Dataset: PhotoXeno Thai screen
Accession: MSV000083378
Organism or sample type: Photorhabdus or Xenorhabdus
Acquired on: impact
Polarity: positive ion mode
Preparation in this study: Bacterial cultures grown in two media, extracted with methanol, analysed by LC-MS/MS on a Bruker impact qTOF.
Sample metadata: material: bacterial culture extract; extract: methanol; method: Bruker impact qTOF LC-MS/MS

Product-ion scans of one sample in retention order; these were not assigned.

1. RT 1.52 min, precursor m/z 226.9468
[158.964,9999]
[138.055,3061]
[182.082,1122]
[124.071,867]
[108.983,816]
[134.095,765]

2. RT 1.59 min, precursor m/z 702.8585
[226.952,9999]
[158.964,4084]
[362.927,1615]
[291.977,1295]
[430.914,1101]
[156.002,960]
[294.941,692]
[449.930,655]
[245.974,618]
[313.961,610]
[223.992,573]
[177.985,550]
[175.034,528]
[273.120,424]

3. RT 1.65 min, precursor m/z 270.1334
[163.087,9999]
[135.091,1926]
[164.090,1078]
[107.059,832]
[126.055,412]
[270.137,409]

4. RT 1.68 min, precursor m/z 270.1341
[163.087,9999]
[135.091,2357]
[164.089,1166]
[107.059,1087]

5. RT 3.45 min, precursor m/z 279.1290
[147.091,9999]
[220.088,1135]
[148.094,1001]
[192.093,927]
[191.086,504]

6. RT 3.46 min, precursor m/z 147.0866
[103.053,9999]
[131.060,4497]
[120.080,3222]
[132.067,2103]
[105.046,1410]
[104.055,1186]
[143.073,1141]
[106.066,1029]
[126.046,828]
[132.051,760]
[144.079,738]
[104.030,693]
[130.963,693]
[131.092,671]
[129.061,649]
[135.927,649]
[118.945,537]
[106.048,514]

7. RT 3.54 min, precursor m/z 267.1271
[107.048,9999]
[134.027,5288]
[233.138,2839]
[250.165,2304]
[98.059,1744]
[120.079,1693]
[129.102,1510]
[138.066,1432]
[110.069,1302]
[192.091,1133]
[196.093,1120]
[104.052,1067]
[103.053,1055]
[209.128,1055]
[97.075,1042]
[125.069,886]
[110.022,833]
[207.146,820]

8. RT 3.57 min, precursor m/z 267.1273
[134.026,9999]
[267.131,6611]
[196.095,4953]
[138.065,2273]
[120.083,1603]
[112.038,1498]
[97.967,1459]
[110.071,1327]
[186.111,1235]
[191.118,1130]
[147.090,1117]
[107.048,1091]
[129.070,972]
[134.953,959]
[177.100,933]
[112.085,920]
[126.102,920]
[95.086,880]

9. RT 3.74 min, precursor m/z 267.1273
[196.095,9999]
[120.080,5146]
[152.055,4282]
[110.071,3637]
[112.086,3540]
[112.035,2822]
[163.086,2549]
[163.123,2524]
[107.048,2474]
[95.058,2227]
[197.096,2153]
[103.053,2129]
[186.113,2005]
[121.077,1979]
[114.053,1955]
[102.054,1930]
[149.107,1831]
[98.059,1732]

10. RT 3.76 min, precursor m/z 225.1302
[122.096,9999]
[105.044,2964]
[120.080,2335]
[107.048,2143]
[147.090,1588]
[124.038,1409]
[190.097,1393]
[181.145,1327]
[97.074,1070]
[128.069,996]
[164.118,968]
[114.102,927]
[123.097,845]
[139.122,796]
[105.069,535]
[103.053,465]
[108.051,433]

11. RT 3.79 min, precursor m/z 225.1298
[122.096,9999]
[120.080,3410]
[105.043,2939]
[124.038,2214]
[181.145,1748]
[147.091,1450]
[97.075,1135]
[164.120,1008]
[114.101,1003]
[190.097,980]
[123.098,881]
[128.071,796]
[103.053,603]
[139.122,584]
[105.070,490]
[121.077,471]
[107.048,443]
[148.075,405]

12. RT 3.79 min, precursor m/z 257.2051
[114.090,9999]
[194.138,5829]
[142.085,2170]
[130.064,1987]
[134.955,1976]
[129.102,1836]
[193.132,1631]
[195.142,1620]
[121.074,1372]
[132.043,1317]
[100.073,1112]
[133.032,1058]
[137.066,1058]
[98.058,1037]
[151.083,1004]
[128.068,983]
[163.085,961]
[147.112,950]

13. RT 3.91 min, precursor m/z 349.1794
[349.184,9999]
[128.106,7372]
[132.101,2697]
[174.112,1041]
[156.101,881]
[129.108,644]
[128.070,568]
[133.105,386]
[170.080,303]

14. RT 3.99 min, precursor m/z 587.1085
[428.077,9999]
[587.112,5668]
[293.042,3464]
[295.057,2424]
[429.079,1986]
[262.078,1866]
[261.069,1784]
[173.069,1676]
[430.073,1461]
[174.080,1203]
[200.094,1107]
[201.100,1103]
[134.026,964]
[294.044,802]
[245.113,663]
[340.080,525]
[152.053,506]
[213.086,420]

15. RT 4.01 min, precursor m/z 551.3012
[542.791,9999]
[543.293,5497]
[520.797,4831]
[551.306,3156]
[521.297,2876]
[199.108,1787]
[543.794,1678]
[521.797,1135]
[511.790,714]
[512.280,700]
[270.145,693]
[544.297,620]
[512.789,613]
[133.061,609]
[188.091,571]
[534.278,515]
[242.151,439]
[522.292,421]

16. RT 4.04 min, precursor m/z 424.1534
[128.106,9999]
[136.042,7543]
[134.026,4907]
[156.101,4004]
[264.123,2217]
[389.171,1857]
[116.069,1240]
[341.149,1235]
[120.080,1180]
[137.045,567]
[118.032,561]
[263.138,520]
[129.107,432]
[198.093,426]

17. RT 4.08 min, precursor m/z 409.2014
[409.205,9999]
[338.168,7509]
[267.132,2065]
[120.080,1723]
[129.102,1367]
[323.196,1263]
[339.171,1263]
[134.027,1241]
[212.127,1241]
[407.193,1181]
[230.142,1152]
[292.164,1114]
[136.075,965]
[166.088,921]
[221.127,876]
[253.131,862]
[130.048,825]
[168.101,817]

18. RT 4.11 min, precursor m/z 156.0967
[120.043,9999]
[137.045,1791]
[113.071,1305]
[138.049,1202]
[116.978,1125]
[111.967,1100]
[115.053,1074]
[130.064,1074]
[152.072,1074]
[113.960,1048]
[124.044,946]
[128.105,946]
[99.103,895]
[136.059,844]
[132.046,793]
[152.054,767]
[129.052,742]
[100.941,716]

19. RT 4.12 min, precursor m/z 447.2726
[201.123,9999]
[116.016,7543]
[305.096,6889]
[226.155,6259]
[371.177,6147]
[129.101,5454]
[244.165,5429]
[162.022,4970]
[202.068,4519]
[323.106,4253]
[120.080,4033]
[169.133,3061]
[333.222,2951]
[156.102,2442]
[144.010,2430]
[197.129,2187]
[162.038,2053]
[131.016,1980]

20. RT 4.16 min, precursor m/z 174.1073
[132.101,9999]
[128.108,1677]
[128.062,1273]
[129.069,1190]
[115.054,1000]
[133.104,570]
[101.002,537]
[117.068,521]
[155.062,413]

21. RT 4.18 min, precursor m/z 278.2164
[114.090,9999]
[230.197,6967]
[142.086,5131]
[213.162,3508]
[120.080,3249]
[185.165,3147]
[220.088,1459]
[131.129,892]
[231.200,756]
[100.075,713]
[115.094,534]
[143.089,521]
[188.176,439]
[192.093,425]

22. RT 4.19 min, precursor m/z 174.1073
[132.101,9999]
[128.106,1903]
[133.105,1165]
[129.068,988]
[117.068,723]
[155.060,656]
[128.060,553]
[130.063,428]

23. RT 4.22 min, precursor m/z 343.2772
[128.106,9999]
[132.101,9169]
[116.016,3850]
[174.112,3410]
[156.102,1875]
[144.010,726]
[126.037,635]
[162.021,600]
[305.096,533]
[120.080,530]
[176.052,453]
[202.070,447]
[343.281,442]
[129.070,413]

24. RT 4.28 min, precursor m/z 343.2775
[116.016,9999]
[343.283,3737]
[162.023,3186]
[120.079,2573]
[181.100,2452]
[144.011,2175]
[110.060,1719]
[150.034,1671]
[202.069,1647]
[297.091,1526]
[121.063,1454]
[105.069,1418]
[305.095,1382]
[176.053,1346]
[134.958,1334]
[100.021,1262]
[119.084,1202]
[126.037,1166]

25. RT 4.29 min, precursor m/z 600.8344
[592.326,9999]
[592.828,5483]
[600.839,3859]
[570.330,3781]
[227.139,2778]
[570.831,2683]
[593.328,1811]
[298.176,1704]
[571.334,821]
[199.145,583]
[133.060,514]
[561.824,481]
[593.832,449]
[561.325,422]

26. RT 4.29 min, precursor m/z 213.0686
[211.144,9999]
[114.090,3684]
[164.070,3547]
[210.022,2600]
[183.149,1954]
[98.058,1284]
[173.040,939]
[120.079,802]
[142.084,710]
[124.991,655]
[155.152,650]
[165.024,513]
[127.086,497]
[168.102,492]
[171.039,477]
[211.028,472]
[142.038,457]
[100.039,436]

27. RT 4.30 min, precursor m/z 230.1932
[101.022,9999]
[134.977,5434]
[100.038,5180]
[181.096,4311]
[98.974,4130]
[103.054,3659]
[122.017,3405]
[120.078,3332]
[125.071,2790]
[146.079,2680]
[203.087,2680]
[144.081,2282]
[131.071,2210]
[143.062,1992]
[118.064,1957]
[187.058,1920]
[132.099,1848]
[123.012,1775]

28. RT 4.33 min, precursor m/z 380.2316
[146.059,9999]
[175.086,9086]
[380.237,8871]
[120.079,8549]
[131.049,7904]
[279.199,7797]
[134.026,7255]
[104.052,6987]
[129.101,6772]
[145.085,6664]
[176.989,6020]
[115.084,5966]
[112.086,5751]
[134.978,5107]
[132.080,5000]
[279.130,5000]
[148.073,4838]
[95.059,4624]

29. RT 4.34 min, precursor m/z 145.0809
[103.053,9999]
[143.072,2353]
[121.074,1715]
[131.052,1323]
[117.057,1250]
[116.057,1177]
[134.918,1005]
[105.042,956]
[115.053,931]
[126.983,833]
[107.048,809]
[100.112,760]
[128.060,735]
[123.044,711]
[95.054,662]
[135.106,662]
[116.910,637]
[99.067,613]

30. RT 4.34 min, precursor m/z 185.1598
[183.093,9999]
[115.053,7524]
[97.967,6874]
[128.937,3029]
[168.068,2907]
[100.931,2356]
[111.984,2259]
[144.113,1394]
[110.059,1297]
[103.053,1274]
[167.060,1274]
[105.055,1153]
[116.048,1153]
[118.943,1130]
[142.067,1034]
[95.059,1009]
[106.063,1009]
[129.942,937]

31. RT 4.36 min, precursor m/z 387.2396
[387.243,9999]
[286.205,3369]
[286.707,1191]
[175.087,1139]
[204.065,490]
[221.092,369]
[230.165,313]
[126.102,310]
[112.086,272]
[136.973,271]
[378.730,226]
[287.208,188]
[149.023,179]
[370.219,176]
[308.977,158]
[318.182,151]
[214.987,150]
[357.718,150]

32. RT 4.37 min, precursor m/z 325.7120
[129.102,9999]
[226.155,9208]
[269.174,5854]
[169.133,4284]
[116.070,3217]
[197.129,1380]
[227.158,1349]
[244.167,1324]
[104.052,687]
[130.105,686]
[170.136,555]
[211.144,428]
[183.148,427]
[325.716,413]

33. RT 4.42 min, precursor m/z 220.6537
[191.084,9999]
[177.138,8842]
[109.075,7294]
[135.091,7294]
[134.955,6572]
[130.063,6230]
[108.067,4926]
[126.037,3479]
[95.060,3091]
[138.054,3044]
[192.093,2995]
[119.049,2802]
[120.042,2610]
[178.029,2319]
[127.051,2270]
[124.037,2174]
[121.082,2077]
[131.050,2029]

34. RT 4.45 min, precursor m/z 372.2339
[372.238,9999]
[279.198,2553]
[279.699,776]
[188.071,634]
[159.092,490]
[230.165,251]
[205.097,240]
[126.102,162]
[256.196,160]
[239.186,158]
[342.714,151]
[112.086,143]
[115.085,140]
[284.208,123]
[253.165,108]
[301.232,104]
[355.211,103]

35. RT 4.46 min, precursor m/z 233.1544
[114.036,9999]
[101.004,6733]
[220.145,5161]
[213.046,5141]
[145.042,4218]
[135.988,2942]
[104.015,2336]
[208.043,1983]
[162.123,1958]
[194.165,1899]
[177.138,1462]
[174.079,1412]
[120.045,1328]
[99.013,1277]
[112.087,1235]
[173.044,950]
[222.050,941]
[173.072,916]

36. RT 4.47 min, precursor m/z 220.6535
[134.955,9999]
[192.094,8285]
[141.069,8070]
[177.137,6855]
[104.051,6000]
[112.087,5927]
[138.054,5859]
[105.071,5571]
[150.058,5288]
[191.086,5141]
[117.068,4643]
[135.090,4570]
[151.076,4072]
[164.016,4072]
[126.092,3928]
[144.081,3928]
[155.082,3928]
[122.083,3786]

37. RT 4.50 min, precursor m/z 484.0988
[325.068,9999]
[155.082,2372]
[293.042,1915]
[227.103,1844]
[326.069,1549]
[484.103,1406]
[127.085,1231]
[120.080,1074]
[252.134,1022]
[152.053,936]
[294.044,898]
[199.108,860]
[327.064,841]
[452.079,841]
[217.133,789]
[279.196,632]
[374.171,608]
[297.140,589]

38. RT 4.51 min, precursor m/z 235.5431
[136.111,9999]
[120.080,3501]
[204.113,2365]
[137.114,1396]
[195.161,1396]
[134.097,1319]
[124.039,1148]
[145.041,1135]
[108.080,1103]
[114.039,982]
[103.053,950]
[120.044,937]
[105.070,931]
[105.043,893]
[161.107,893]
[146.060,848]
[123.056,688]
[104.015,663]

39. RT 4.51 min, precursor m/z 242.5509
[136.111,9999]
[105.069,3061]
[130.064,2295]
[161.108,1863]
[204.114,1755]
[178.134,1683]
[134.096,1593]
[124.038,1584]
[195.162,1503]
[103.053,1485]
[105.043,1422]
[120.079,1377]
[132.080,1350]
[98.060,1323]
[239.151,1206]
[118.065,1197]
[112.085,1152]
[159.092,1098]

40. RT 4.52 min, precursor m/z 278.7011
[220.089,9999]
[192.093,9955]
[120.079,9579]
[191.085,5903]
[103.052,3772]
[131.048,3166]
[203.085,2959]
[221.092,2607]
[201.066,2055]
[202.076,1664]
[205.102,1587]
[193.097,1556]
[130.064,1365]
[105.032,1097]
[121.083,1097]
[197.130,1035]
[219.080,1020]
[129.068,1005]

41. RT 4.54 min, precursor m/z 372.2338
[372.237,9999]
[279.198,3069]
[279.700,687]
[188.071,464]
[159.092,419]
[126.102,252]
[223.156,251]
[205.097,242]
[225.171,217]
[270.192,200]
[112.086,177]
[280.200,158]
[363.723,149]
[342.714,145]
[287.219,141]
[256.195,140]
[242.197,139]
[366.661,132]

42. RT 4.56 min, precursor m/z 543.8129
[535.305,9999]
[535.807,5205]
[513.308,3361]
[227.140,2907]
[543.817,2729]
[536.308,2571]
[513.812,1728]
[360.194,1406]
[298.175,1387]
[187.107,1260]
[185.092,1133]
[244.127,1114]
[372.237,1007]
[504.305,906]
[373.237,798]
[120.081,785]
[372.737,747]
[514.317,747]

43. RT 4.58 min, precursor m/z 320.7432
[114.090,9999]
[315.250,8925]
[142.086,8686]
[213.159,4016]
[185.165,3457]
[316.253,1725]
[202.166,1484]
[320.747,1180]
[298.225,1070]
[185.138,860]
[172.062,799]
[230.198,727]
[115.094,641]
[162.974,561]
[214.162,506]
[186.167,464]
[143.088,459]
[114.054,453]

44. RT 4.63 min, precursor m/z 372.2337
[372.237,9999]
[279.198,2600]
[279.699,654]
[363.724,521]
[188.071,503]
[159.092,437]
[342.713,362]
[112.086,243]
[205.097,223]
[223.157,207]
[225.171,203]
[214.144,192]
[364.226,191]
[270.193,180]
[253.166,180]
[183.149,142]
[280.200,125]
[271.185,123]

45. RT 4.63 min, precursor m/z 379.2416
[379.245,9999]
[286.206,3401]
[286.707,1008]
[188.071,827]
[159.092,630]
[126.102,426]
[230.165,421]
[205.097,278]
[256.213,228]
[112.086,223]
[239.187,202]
[284.208,200]
[287.209,195]
[349.721,188]
[370.732,183]
[253.166,174]
[115.086,166]
[301.235,162]

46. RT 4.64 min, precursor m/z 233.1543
[159.092,9999]
[188.071,7070]
[130.065,6279]
[157.107,4397]
[112.086,4050]
[120.080,3606]
[170.061,3161]
[183.148,3003]
[225.172,2558]
[217.086,2372]
[132.080,2237]
[146.060,2123]
[174.135,2033]
[118.064,1900]
[173.042,1759]
[115.086,1572]
[142.064,1288]
[189.091,1279]

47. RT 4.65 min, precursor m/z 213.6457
[211.144,9999]
[98.059,4404]
[154.072,1817]
[114.090,1703]
[183.149,1456]
[138.126,936]
[155.154,618]
[99.062,591]
[112.086,556]
[155.073,459]
[194.124,450]
[169.131,441]
[128.061,432]
[152.087,432]
[128.104,424]
[123.042,415]
[150.055,415]

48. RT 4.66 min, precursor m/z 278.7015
[126.102,9999]
[188.071,9867]
[112.086,8827]
[220.088,8573]
[159.091,8373]
[130.064,7987]
[151.039,7704]
[115.086,6518]
[221.159,6376]
[263.204,6298]
[256.213,5522]
[188.151,4777]
[237.831,4668]
[239.187,3737]
[192.093,3303]
[170.060,3254]
[146.059,3051]
[205.099,2915]

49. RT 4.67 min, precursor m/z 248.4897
[188.071,9999]
[130.064,9306]
[237.831,7231]
[159.092,6367]
[126.102,3986]
[188.151,3742]
[170.060,3447]
[146.060,3401]
[112.086,3064]
[115.086,2700]
[132.080,1933]
[238.165,1444]
[221.160,1339]
[239.187,1256]
[118.064,1138]
[144.080,1110]
[142.064,1086]
[225.171,1044]

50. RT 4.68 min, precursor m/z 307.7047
[114.090,9999]
[237.831,9232]
[188.070,8085]
[142.085,7631]
[130.064,5995]
[253.167,5053]
[171.149,4216]
[238.165,4060]
[263.202,3989]
[285.713,3918]
[159.092,3632]
[151.038,3379]
[221.159,3364]
[286.208,3137]
[115.087,2257]
[188.151,2250]
[188.174,2171]
[146.059,2151]

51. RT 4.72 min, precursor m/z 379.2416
[379.245,9999]
[286.205,2800]
[286.707,798]
[188.071,608]
[159.091,460]
[126.101,290]
[230.165,288]
[205.097,237]
[349.721,161]
[112.086,154]
[256.213,151]
[239.186,142]
[370.732,137]
[284.208,136]
[287.208,135]
[277.693,114]
[115.086,112]

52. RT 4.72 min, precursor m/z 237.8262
[159.091,9999]
[130.064,3269]
[132.081,3213]
[188.071,3188]
[112.086,2993]
[157.107,2224]
[115.085,2091]
[146.059,1435]
[126.102,1343]
[170.061,1220]
[188.150,1138]
[105.068,1128]
[174.135,1077]
[225.171,1045]
[120.080,953]
[158.085,902]
[144.080,835]
[183.150,804]

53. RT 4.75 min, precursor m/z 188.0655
[146.059,9999]
[118.063,7612]
[170.060,4672]
[143.071,3366]
[144.080,2510]
[142.122,2367]
[115.054,2347]
[97.967,2245]
[145.928,1571]
[126.103,1346]
[118.940,1327]
[170.080,1306]
[117.933,1285]
[109.062,1266]
[129.071,1266]
[98.973,1204]
[171.062,1204]
[132.099,1183]

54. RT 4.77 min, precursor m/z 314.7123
[114.090,9999]
[142.086,9950]
[213.160,4716]
[188.176,2727]
[185.165,2070]
[301.259,973]
[196.133,851]
[143.089,751]
[220.168,722]
[150.129,626]
[115.094,543]
[214.163,542]
[171.149,530]
[227.175,486]

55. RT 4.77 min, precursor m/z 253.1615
[188.071,9999]
[130.064,8510]
[237.831,7709]
[159.092,6679]
[126.102,4145]
[188.151,4040]
[146.059,3318]
[238.165,3310]
[112.086,3161]
[170.060,3108]
[221.160,3083]
[115.086,2832]
[132.080,2066]
[189.074,1211]
[239.187,1121]
[205.097,1076]
[154.097,1074]
[144.080,1055]

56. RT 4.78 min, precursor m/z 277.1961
[220.088,9999]
[192.093,3667]
[205.100,2085]
[188.070,1853]
[235.112,1843]
[126.101,1824]
[130.064,1421]
[221.092,1371]
[112.085,1301]
[221.159,1190]
[159.092,1145]
[197.129,1145]
[115.086,1130]
[97.074,1059]
[263.204,1034]
[191.086,994]
[202.077,889]
[203.086,879]

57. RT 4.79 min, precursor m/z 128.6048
[103.053,9999]
[112.955,6248]
[117.059,5000]
[97.007,3748]
[104.054,2749]
[127.014,2749]
[126.050,2625]
[95.050,2500]
[127.064,2500]
[120.022,2375]
[114.053,1874]
[127.050,1874]
[102.045,1250]

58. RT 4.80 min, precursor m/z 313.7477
[142.086,9999]
[114.090,9027]
[213.160,4914]
[188.176,2978]
[185.165,2239]
[313.752,1700]
[301.259,1117]
[196.133,974]
[220.168,856]
[143.089,744]
[150.129,720]
[214.163,625]
[171.149,608]
[227.175,518]
[116.015,476]
[115.094,458]

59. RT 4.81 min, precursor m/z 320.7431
[114.090,9999]
[142.086,7670]
[185.129,7270]
[298.213,4611]
[157.133,2683]
[320.748,1518]
[230.197,1429]
[299.215,784]
[186.131,771]
[115.093,624]
[213.168,624]
[143.088,588]
[131.129,561]
[185.162,526]
[258.076,472]

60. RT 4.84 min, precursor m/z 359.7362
[359.739,9999]
[286.205,3752]
[120.079,1322]
[286.708,1019]
[320.747,472]
[134.028,441]
[126.101,428]
[256.214,428]
[269.129,421]
[328.716,419]
[253.167,395]
[142.087,375]
[166.086,366]
[129.101,346]
[230.165,332]
[201.123,307]
[279.167,276]
[128.069,274]

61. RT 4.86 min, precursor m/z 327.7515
[171.149,9999]
[114.091,9403]
[142.086,7035]
[312.229,4025]
[199.144,3154]
[230.197,2722]
[185.165,1593]
[213.166,1367]
[172.152,956]
[131.129,955]
[313.232,732]
[115.095,633]
[188.175,626]
[143.089,563]
[231.201,442]
[200.147,441]

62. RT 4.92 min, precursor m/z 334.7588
[114.090,9999]
[142.086,8207]
[213.161,4270]
[185.165,3637]
[326.245,3545]
[230.197,1522]
[334.763,1124]
[327.248,643]
[115.094,622]
[143.089,581]
[214.164,464]
[131.128,439]
[100.074,420]

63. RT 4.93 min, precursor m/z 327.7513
[114.090,9999]
[142.086,8197]
[171.149,6542]
[312.228,3823]
[185.165,2551]
[199.144,2551]
[230.198,2171]
[213.163,1867]
[326.249,1409]
[131.128,689]
[313.231,686]
[188.175,649]
[172.151,639]
[115.094,524]
[186.167,521]
[227.176,505]
[143.089,500]
[100.074,403]

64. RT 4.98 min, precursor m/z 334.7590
[114.090,9999]
[142.086,8793]
[213.160,5107]
[326.245,4497]
[185.165,4314]
[230.197,1715]
[334.763,1609]
[327.248,770]
[143.089,617]
[115.094,611]
[214.164,554]
[131.128,503]
[100.074,453]
[186.168,406]

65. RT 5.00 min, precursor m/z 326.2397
[114.091,9999]
[196.095,7070]
[172.040,4589]
[152.946,4450]
[159.044,3044]
[142.087,2927]
[104.051,2788]
[120.080,2529]
[171.147,2248]
[173.043,2201]
[213.159,2108]
[144.078,1943]
[128.107,1920]
[157.104,1874]
[170.956,1593]
[237.094,1593]
[112.085,1568]
[232.133,1568]

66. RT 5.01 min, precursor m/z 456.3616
[456.366,9999]
[142.085,7475]
[114.090,7104]
[343.280,6435]
[334.762,3078]
[129.102,2893]
[128.106,2800]
[213.158,2661]
[100.111,2084]
[217.129,2084]
[185.166,2014]
[120.080,1898]
[134.026,1852]
[326.248,1736]
[379.244,1736]
[188.073,1643]
[229.154,1620]
[150.055,1482]

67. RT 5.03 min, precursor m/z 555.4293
[399.050,9999]
[555.433,3274]
[213.161,2981]
[114.092,2685]
[270.181,2529]
[177.033,2274]
[262.077,2176]
[334.761,2098]
[185.164,1765]
[400.054,1666]
[326.241,1588]
[383.267,1451]
[456.364,1412]
[129.066,1313]
[201.103,1313]
[326.209,1255]
[142.086,1216]
[131.046,1177]

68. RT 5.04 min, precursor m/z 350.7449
[114.090,9999]
[142.086,7944]
[213.160,6083]
[326.243,4304]
[185.165,4052]
[118.068,2949]
[262.169,2178]
[343.282,2106]
[350.748,1875]
[134.026,1542]
[115.093,1171]
[120.081,1157]
[245.142,1060]
[100.110,925]
[217.137,867]
[344.283,771]
[143.088,747]
[214.162,742]

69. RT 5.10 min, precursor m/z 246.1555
[117.069,9999]
[115.053,2580]
[182.118,1826]
[120.081,1095]
[131.083,994]
[131.049,946]
[105.067,832]
[118.072,784]
[130.064,743]
[144.079,712]
[133.065,695]
[232.135,635]
[103.053,605]
[154.074,599]
[129.070,563]
[159.046,539]
[98.058,521]
[173.060,521]

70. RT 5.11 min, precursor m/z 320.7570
[142.086,9999]
[114.090,7997]
[213.160,5551]
[318.167,4687]
[100.111,3879]
[202.191,3676]
[188.069,3603]
[185.164,3254]
[227.173,2427]
[128.105,2334]
[159.091,2021]
[245.184,2021]
[130.065,1893]
[143.088,1709]
[115.088,1617]
[162.976,1599]
[156.102,1581]
[146.060,1507]

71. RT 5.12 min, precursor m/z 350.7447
[118.068,9999]
[343.281,5297]
[114.090,3476]
[142.086,3420]
[217.137,2700]
[350.748,1380]
[213.162,1109]
[245.131,1048]
[344.285,881]
[230.198,754]
[185.165,590]
[326.248,517]
[120.064,507]
[119.071,504]

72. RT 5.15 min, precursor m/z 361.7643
[360.177,9999]
[136.074,9145]
[114.091,7050]
[118.067,5278]
[134.026,3999]
[142.088,3999]
[130.064,3935]
[233.129,3901]
[183.150,3574]
[211.145,3213]
[129.070,3181]
[205.100,3147]
[133.085,3017]
[134.044,2851]
[98.059,2688]
[97.075,2622]
[107.046,2590]
[120.081,2328]

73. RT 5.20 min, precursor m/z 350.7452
[118.068,9999]
[173.043,7363]
[343.280,6406]
[114.090,4848]
[142.086,4047]
[217.137,2890]
[350.748,2342]
[230.197,1695]
[213.158,1632]
[151.983,1549]
[174.045,1412]
[100.110,1267]
[293.048,1121]
[326.243,1039]
[233.061,939]
[157.063,920]
[185.164,903]
[245.133,903]

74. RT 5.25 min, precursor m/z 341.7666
[100.111,9999]
[114.090,6855]
[142.086,6098]
[213.161,2861]
[185.165,2800]
[340.260,2446]
[341.771,2091]
[128.106,1878]
[326.246,1672]
[227.176,1470]
[156.101,1312]
[230.197,1014]
[199.180,764]
[101.114,592]
[244.213,474]
[131.128,449]
[115.094,428]
